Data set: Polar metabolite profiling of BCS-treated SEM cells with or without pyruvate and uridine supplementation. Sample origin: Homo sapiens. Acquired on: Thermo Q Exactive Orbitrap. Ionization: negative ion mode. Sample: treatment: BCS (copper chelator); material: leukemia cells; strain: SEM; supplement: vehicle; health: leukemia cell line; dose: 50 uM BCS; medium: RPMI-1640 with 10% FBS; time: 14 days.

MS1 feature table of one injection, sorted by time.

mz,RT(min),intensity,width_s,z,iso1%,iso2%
533.059,9.49,3.9e5,4,-,-,-
551.068,9.49,2.4e5,9,1,25,-
260.992,9.49,2.2e5,5,-,-,-
541.022,9.49,2.2e5,5,-,-,-
274.000,9.49,1.3e5,6,-,-,-
276.987,9.49,1.2e5,6,-,-,-
592.940,9.49,8.8e4,6,-,-,-
350.975,9.49,8.4e4,7,-,-,-
321.001,9.49,6.4e4,12,-,-,-
507.080,9.49,5.6e4,7,-,-,-
368.055,9.50,1.3e6,23,-,-,-
392.052,9.50,6.5e5,16,-,-,-
201.021,9.50,4.7e5,13,-,-,-
239.059,9.50,2.6e5,6,-,-,-
361.022,9.50,2.6e5,10,1,6,-
139.023,9.50,2.3e5,49,-,-,-
353.009,9.50,2.1e5,7,-,-,-
249.150,9.50,1.6e5,3,-,-,-
563.985,9.50,1.6e5,3,-,-,-
407.064,9.50,1.4e5,7,-,-,-
315.012,9.50,1.1e5,4,-,-,-
247.046,9.50,1.0e5,4,-,-,-
489.069,9.50,9.9e4,7,-,-,-
228.997,9.50,9.6e4,4,-,-,-
663.152,9.50,8.4e4,4,-,-,-
462.076,9.50,7.9e4,4,-,-,-
391.032,9.52,1.3e6,23,-,-,-
595.010,9.52,1.2e5,10,-,-,-
174.962,9.52,1.1e6,4,-,-,-
396.998,9.52,9.8e5,9,1,21,8
155.000,9.52,4.8e5,15,-,-,-
682.132,9.52,2.9e5,13,1,29,-
254.991,9.52,2.6e5,6,-,-,-
278.998,9.52,2.5e5,14,-,-,-
327.033,9.52,1.6e5,12,1,9,-
275.013,9.52,1.5e5,10,-,-,-
627.984,9.52,1.1e5,4,-,-,-
273.092,9.52,8.0e4,10,-,-,-
275.092,9.52,7.1e4,46,-,-,-
231.062,9.52,6.5e4,3,-,-,-
278.002,9.52,6.4e4,7,-,-,-
224.028,9.52,6.4e4,3,-,-,-
587.049,9.52,6.0e4,6,-,-,-
309.018,9.54,1.1e6,9,1,13,5
389.034,9.55,1.7e5,12,-,-,-
262.017,9.55,1.3e5,6,-,-,-
418.980,9.55,9.6e4,6,-,-,-
127.076,9.55,9.3e4,6,-,-,-
360.026,9.55,9.2e4,9,-,-,-
131.023,9.55,7.6e4,13,-,-,-
242.176,9.55,7.3e4,9,-,-,-
291.160,9.55,6.6e4,10,-,-,-
423.039,9.55,6.5e4,9,-,-,-
165.019,9.57,4.2e5,418,-,-,-
394.051,9.57,3.3e5,18,-,-,-
390.048,9.57,2.8e5,15,-,-,-
392.064,9.57,2.5e5,18,-,-,-
392.036,9.57,2.2e5,15,-,-,-
284.267,9.57,1.9e5,12,-,-,-
237.124,9.57,1.6e5,45,-,-,-
124.022,9.57,1.4e5,33,-,-,-
138.014,9.57,1.1e5,9,-,-,-
206.030,9.57,9.8e4,15,-,-,-
589.026,9.57,9.7e4,10,1,24,-
166.044,9.57,9.7e4,6,-,-,-
126.020,9.57,9.4e4,19,-,-,-
407.044,9.57,9.0e4,9,-,-,-
330.980,9.57,8.8e4,4,-,-,-
295.885,9.57,8.6e4,6,-,-,-
243.062,9.57,8.4e4,9,-,-,-
471.025,9.57,8.1e4,14,-,-,-
269.212,9.57,7.9e4,6,-,-,-
163.073,9.57,6.9e4,7,-,-,-
238.978,9.57,6.5e4,7,-,-,-
274.000,9.57,6.3e4,4,-,-,-
233.030,9.57,6.0e4,4,-,-,-
391.066,9.57,5.7e4,10,-,-,-
346.043,9.57,5.6e4,6,-,-,-
104.035,9.60,7.0e5,12,-,-,-
174.962,9.60,4.4e5,7,-,-,-
390.036,9.60,3.6e5,21,-,-,-
369.057,9.60,3.0e5,24,-,-,-
321.046,9.60,1.6e5,18,1,24,-
137.036,9.60,1.1e5,9,-,-,-
229.958,9.60,1.1e5,25,-,-,-
102.019,9.60,9.2e4,19,-,-,-
333.077,9.60,8.6e4,18,-,-,-
135.971,9.60,7.1e4,13,-,-,-
241.144,9.60,5.7e4,7,-,-,-
123.999,9.62,6.7e5,15,-,-,-
74.025,9.62,5.6e5,10,-,-,-
71.014,9.62,4.5e5,6,-,-,-
190.036,9.62,3.3e5,30,-,-,-
108.042,9.62,2.0e5,9,-,-,-
339.057,9.62,1.6e5,13,1,20,-
146.038,9.62,1.3e5,12,-,-,-
281.248,9.62,1.0e5,53,1,12,-
336.020,9.62,8.4e4,27,-,-,-
298.047,9.62,8.0e4,25,-,-,-
399.078,9.62,7.4e4,24,-,-,-
545.081,9.62,6.9e4,11,-,-,-
199.097,9.62,6.8e4,15,-,-,-
261.061,9.62,6.6e4,6,-,-,-
322.980,9.62,5.6e4,27,-,-,-
250.093,9.64,7.1e4,7,-,-,-
344.060,9.65,4.3e5,9,1,11,-
349.041,9.65,2.7e5,22,-,-,-
409.008,9.65,2.1e5,15,-,-,-
390.080,9.65,1.7e5,9,1,10,-
377.042,9.65,1.6e5,17,-,-,-
169.016,9.65,1.4e5,27,-,-,-
187.098,9.65,1.2e5,7,-,-,-
201.113,9.65,1.1e5,6,-,-,-
157.051,9.65,1.1e5,28,-,-,-
148.994,9.65,8.5e4,13,-,-,-
409.098,9.65,8.0e4,9,-,-,-
299.043,9.65,7.8e4,10,-,-,-
335.078,9.65,7.5e4,36,-,-,-
389.052,9.65,6.3e4,9,-,-,-
127.040,9.65,5.8e4,7,-,-,-
220.147,9.65,5.7e4,7,-,-,-
313.004,9.65,5.5e4,10,-,-,-
330.065,9.65,5.5e4,6,-,-,-
390.997,9.67,1.1e5,14,-,-,-
319.048,9.67,9.8e4,12,-,-,-
315.081,9.67,9.6e5,8,1,8,-
213.981,9.67,5.1e5,33,-,-,-
161.009,9.67,3.3e5,95,-,-,-
535.026,9.67,2.6e5,25,1,24,-
353.054,9.67,1.8e5,12,-,-,-
315.068,9.67,1.5e5,9,-,-,-
232.082,9.67,1.4e5,6,-,-,-
347.043,9.67,1.4e5,19,-,-,-
380.047,9.67,1.2e5,9,-,-,-
186.953,9.67,1.2e5,12,-,-,-
356.976,9.67,1.1e5,6,-,-,-
331.055,9.67,1.1e5,5,-,-,-
172.061,9.67,1.0e5,6,-,-,-
412.063,9.67,9.3e4,6,-,-,-
331.047,9.67,9.2e4,7,-,-,-
100.040,9.67,8.3e4,13,-,-,-
337.063,9.67,7.8e4,7,-,-,-
338.073,9.67,7.7e4,6,-,-,-
370.059,9.67,7.7e4,6,-,-,-
117.056,9.67,7.3e4,9,-,-,-
344.048,9.67,7.2e4,9,-,-,-
372.971,9.67,6.4e4,9,-,-,-
151.056,9.67,6.2e4,6,-,-,-
366.042,9.67,6.0e4,9,-,-,-
223.046,9.67,5.7e4,12,-,-,-
453.014,9.69,7.4e4,16,-,-,-
168.028,9.70,6.4e5,12,-,-,-
119.035,9.70,6.3e5,33,-,-,-
305.051,9.70,3.7e5,22,-,-,-
197.996,9.70,1.8e5,9,-,-,-
366.068,9.70,1.2e5,16,-,-,-
320.062,9.70,1.1e5,18,-,-,-
425.003,9.70,1.1e5,8,1,12,-
276.072,9.70,1.1e5,9,-,-,-
372.038,9.70,1.1e5,15,-,-,-
381.981,9.70,1.1e5,15,-,-,-
193.008,9.70,9.4e4,28,-,-,-
166.040,9.70,9.3e4,156,-,-,-
133.014,9.70,7.8e4,15,-,-,-
123.015,9.70,7.3e4,22,-,-,-
337.041,9.70,7.0e4,24,-,-,-
294.083,9.70,6.9e4,9,-,-,-
100.987,9.70,6.1e4,10,-,-,-
141.092,9.70,5.9e4,34,-,-,-
316.066,9.70,5.4e4,7,-,-,-
323.062,9.72,2.7e5,22,-,-,-
407.027,9.72,1.3e5,10,-,-,-
185.969,9.72,1.2e5,24,-,-,-
261.073,9.72,8.9e4,10,-,-,-
93.019,9.72,7.9e4,18,-,-,-
96.009,9.72,6.3e4,6,-,-,-
329.112,9.74,2.8e5,7,1,13,-
156.030,9.75,8.0e4,7,-,-,-
163.113,9.75,7.0e4,37,-,-,-
232.946,9.75,6.2e4,6,-,-,-
364.991,9.77,7.7e5,3,1,16,9
373.039,9.77,7.0e5,3,-,-,-
534.122,9.77,6.3e5,3,1,19,-
360.046,9.77,4.8e5,3,-,-,-
406.009,9.77,2.2e5,6,-,-,-
570.998,9.77,1.4e5,6,-,-,-
426.070,9.77,7.9e4,8,-,-,-
274.000,9.77,6.7e4,3,-,-,-
246.023,9.77,6.4e4,37,-,-,-
425.086,9.77,6.0e4,16,-,-,-
258.062,9.77,5.5e4,9,-,-,-
121.029,9.77,8.0e5,73,-,-,-
88.004,9.77,3.6e5,139,-,-,-
223.028,9.77,2.3e5,174,-,-,-
227.202,9.77,2.1e5,174,-,-,-
197.977,9.77,1.6e5,15,-,-,-
114.019,9.77,1.2e5,30,-,-,-
245.039,9.77,8.1e4,7,-,-,-
146.018,9.77,6.4e4,9,-,-,-
163.073,9.77,6.0e4,13,-,-,-
